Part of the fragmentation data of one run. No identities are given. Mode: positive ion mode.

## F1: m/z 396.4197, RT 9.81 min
{"ions": [[145.0438,6],[199.0723,13],[200.1878,5],[227.0755,5],[271.1546,6],[284.2924,8],[284.8225,5],[289.1253,6],[299.1601,5],[351.2062,8],[352.3637,5],[356.1056,7],[394.3253,8],[396.4174,100]]}

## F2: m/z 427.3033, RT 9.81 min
{"ions": [[90.9797,8],[169.1060,4],[175.0374,3],[229.0617,3],[247.0957,5],[274.1213,3],[308.1476,3],[311.3008,4],[336.3410,3],[352.1319,4],[359.0235,3],[396.3913,3],[425.3120,4],[427.3029,100]]}

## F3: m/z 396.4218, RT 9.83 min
{"ions": [[195.1302,6],[199.0690,9],[208.9156,6],[224.2361,9],[235.0886,5],[236.9932,6],[284.3014,6],[284.8085,5],[308.0747,6],[357.1391,6],[379.2283,7],[394.2307,7],[394.3609,11],[396.4175,100]]}

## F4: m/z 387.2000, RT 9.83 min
{"ions": [[147.1156,3],[149.1292,3],[168.0406,5],[176.9671,3],[240.2684,5],[295.1811,3],[339.3435,3],[341.1852,11],[363.8115,4],[368.3022,4],[371.2216,4],[385.2585,42],[385.3479,4],[387.1961,100]]}

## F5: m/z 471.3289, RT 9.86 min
{"ions": [[118.0878,5],[119.0514,6],[123.1186,4],[133.9854,4],[147.1160,4],[175.1293,5],[181.9488,4],[395.2943,4],[444.4037,5],[468.4348,5],[469.1302,4],[469.2041,7],[469.8282,4],[471.3298,100]]}

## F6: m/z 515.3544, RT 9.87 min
{"ions": [[87.0411,4],[115.0741,4],[169.9177,4],[180.8719,4],[181.9506,19],[202.1226,4],[208.9064,4],[327.8019,4],[454.9944,4],[469.3036,6],[512.3570,4],[512.4142,4],[513.5121,4],[515.3552,100]]}

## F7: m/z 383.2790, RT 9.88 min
{"ions": [[87.0444,19],[123.0775,6],[145.0843,10],[157.0276,8],[192.9872,12],[300.9643,7],[303.2988,8],[321.3078,7],[335.1831,7],[338.3400,21],[341.2056,8],[381.2062,9],[381.2578,9],[383.2746,100]]}

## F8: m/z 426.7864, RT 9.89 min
{"ions": [[89.0577,67],[140.0688,96],[171.1311,49],[190.0424,67],[190.9047,49],[201.1650,59],[239.1463,43],[252.2225,55],[267.0562,63],[318.8716,82],[424.2057,100],[424.4523,49],[424.9863,53],[425.1580,49]]}

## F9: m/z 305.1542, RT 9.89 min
{"ions": [[113.0551,5],[136.0992,8],[204.9749,9],[226.0985,10],[247.0778,8],[258.8994,7],[262.1744,5],[303.1439,23],[303.2365,4],[303.3139,6],[305.1552,100]]}

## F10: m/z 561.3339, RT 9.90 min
{"ions": [[101.0619,3],[222.9822,3],[282.2721,8],[291.0553,4],[310.1196,4],[310.3111,5],[327.3405,4],[479.0100,4],[515.3177,11],[559.1407,4],[559.3085,5],[559.3781,57],[559.5181,39],[561.3256,100]]}

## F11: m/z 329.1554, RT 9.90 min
{"ions": [[85.0675,5],[90.9758,9],[162.9102,8],[185.1171,7],[226.1122,4],[233.8945,5],[263.8922,9],[270.9723,6],[274.9222,6],[282.2799,9],[284.2993,4],[310.3090,13],[327.1657,5],[329.1557,100]]}

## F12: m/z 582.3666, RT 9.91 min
{"ions": [[119.0831,8],[244.0741,7],[267.9391,8],[282.0009,8],[331.9438,11],[393.9718,9],[469.3388,8],[541.0051,9],[558.0233,18],[563.5503,11],[579.1953,8],[579.3707,10],[580.3192,9],[582.3726,100]]}

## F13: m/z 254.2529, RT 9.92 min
{"ions": [[82.9580,47],[99.1167,56],[119.0601,44],[136.1213,92],[153.0186,67],[170.1189,72],[212.2428,100],[213.2410,72],[237.1660,50],[239.2014,47]]}

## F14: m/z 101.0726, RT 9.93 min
{"ions": [[100.0792,25],[101.0706,100]]}

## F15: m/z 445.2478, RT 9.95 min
{"ions": [[95.0880,18],[107.9665,94],[186.2037,23],[205.9525,19],[217.0855,19],[386.3604,18],[399.2367,84],[400.2440,23],[439.0956,18],[442.3239,16],[442.4060,16],[443.0029,16],[443.2918,64],[443.3370,100]]}

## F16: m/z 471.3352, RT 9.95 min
{"ions": [[102.0853,3],[117.0682,3],[132.9848,3],[135.1148,4],[203.0313,3],[310.1067,6],[380.8545,6],[383.3381,4],[453.2304,3],[468.2624,3],[468.3318,7],[468.4178,7],[469.3168,4],[471.3287,100]]}

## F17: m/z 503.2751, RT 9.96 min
{"ions": [[99.0861,58],[102.1299,37],[107.9674,39],[121.0076,41],[284.9300,30],[305.9416,47],[336.9858,32],[353.2274,61],[399.2431,55],[457.2747,89],[458.2780,33],[500.9898,36],[501.1280,50],[501.3692,100]]}

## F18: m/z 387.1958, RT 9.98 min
{"ions": [[196.1701,3],[217.0687,2],[243.1618,2],[248.9917,4],[282.2807,3],[311.2962,3],[325.3110,3],[326.2744,3],[341.1918,9],[368.2981,3],[385.2545,35],[385.2906,6],[385.3864,3],[387.1989,100]]}

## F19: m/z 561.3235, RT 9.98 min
{"ions": [[153.1451,4],[190.9078,5],[217.1653,4],[233.1827,4],[282.2794,5],[310.3098,8],[353.2337,4],[357.7553,3],[515.3137,12],[545.6397,4],[559.1600,3],[559.3821,99],[559.5198,46],[561.3260,100]]}

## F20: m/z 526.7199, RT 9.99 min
{"ions": [[87.0421,6],[188.9107,3],[190.9015,100],[191.9005,6],[192.9036,6],[208.9100,3],[281.2947,3],[305.0868,4],[405.2188,4],[465.2066,3],[465.2481,4],[508.4327,3],[524.3286,5],[524.8275,6]]}

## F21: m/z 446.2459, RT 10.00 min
{"ions": [[80.0509,15],[83.0849,12],[90.9756,11],[107.9656,36],[220.2656,12],[271.2491,13],[281.1006,11],[324.9685,13],[371.2804,12],[389.2022,15],[399.2401,49],[443.3035,32],[444.3055,21],[446.2477,100]]}

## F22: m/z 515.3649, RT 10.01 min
{"ions": [[180.8772,27],[181.9478,25],[190.9035,100],[237.1100,25],[321.0757,30],[345.9733,28],[351.1999,25],[445.2434,27],[470.3844,36],[477.0357,26],[512.5121,31],[513.3309,37],[513.3774,34],[513.4146,46]]}

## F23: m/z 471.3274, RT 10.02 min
{"ions": [[85.0707,7],[141.1608,4],[147.1177,4],[149.1306,4],[160.9539,7],[164.1066,4],[296.9546,5],[304.8415,4],[381.7885,4],[453.4548,4],[468.4182,10],[469.2047,6],[469.3068,5],[471.3277,100]]}

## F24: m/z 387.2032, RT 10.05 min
{"ions": [[90.9781,5],[119.9569,3],[174.9944,3],[175.0813,3],[186.9635,3],[187.0685,4],[190.8967,4],[283.1580,3],[325.7005,3],[338.0706,3],[341.1887,7],[342.7782,3],[385.2544,24],[387.1981,100]]}

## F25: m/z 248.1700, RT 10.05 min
{"ions": [[80.9463,30],[117.0678,5],[124.0868,100],[165.1153,7],[190.0536,8],[205.1124,9]]}

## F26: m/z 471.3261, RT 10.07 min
{"ions": [[89.0604,4],[130.0694,5],[137.1327,5],[185.1572,5],[230.2494,9],[259.8421,4],[304.1701,5],[386.9843,7],[425.2850,4],[425.3211,5],[457.3730,5],[468.4230,5],[468.6801,5],[471.3314,100]]}

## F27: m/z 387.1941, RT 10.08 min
{"ions": [[162.0672,3],[181.9508,4],[190.9001,3],[281.1248,5],[318.2119,3],[330.2286,3],[341.1941,8],[342.1907,4],[358.2021,4],[368.3359,3],[385.2217,10],[385.2573,16],[385.2864,26],[387.1991,100]]}

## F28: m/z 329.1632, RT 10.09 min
{"ions": [[87.0495,79],[158.9627,47],[198.1041,53],[235.1743,57],[242.9779,45],[259.1447,51],[268.3053,45],[285.1451,92],[286.9929,100],[291.2693,53],[293.2204,57],[310.3080,53],[310.3497,47],[327.1740,75]]}

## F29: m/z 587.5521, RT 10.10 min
{"ions": [[80.9486,10],[86.1050,10],[118.0856,9],[250.8501,11],[303.1493,10],[419.0033,17],[424.2148,10],[531.3783,10],[558.0148,22],[584.3947,19],[584.5955,10],[585.1066,15],[586.0495,76],[587.5475,100]]}

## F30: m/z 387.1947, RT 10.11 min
{"ions": [[153.8684,3],[168.0786,3],[195.1771,3],[216.9216,3],[245.1333,3],[283.1479,5],[295.2263,3],[299.2040,3],[339.3368,5],[341.1924,13],[371.2302,3],[385.1431,2],[385.2522,30],[387.1985,100]]}

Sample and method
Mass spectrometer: maXis
Study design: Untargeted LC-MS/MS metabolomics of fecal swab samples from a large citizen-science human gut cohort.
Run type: blank
Data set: AmericanGut3K dataset
Accession: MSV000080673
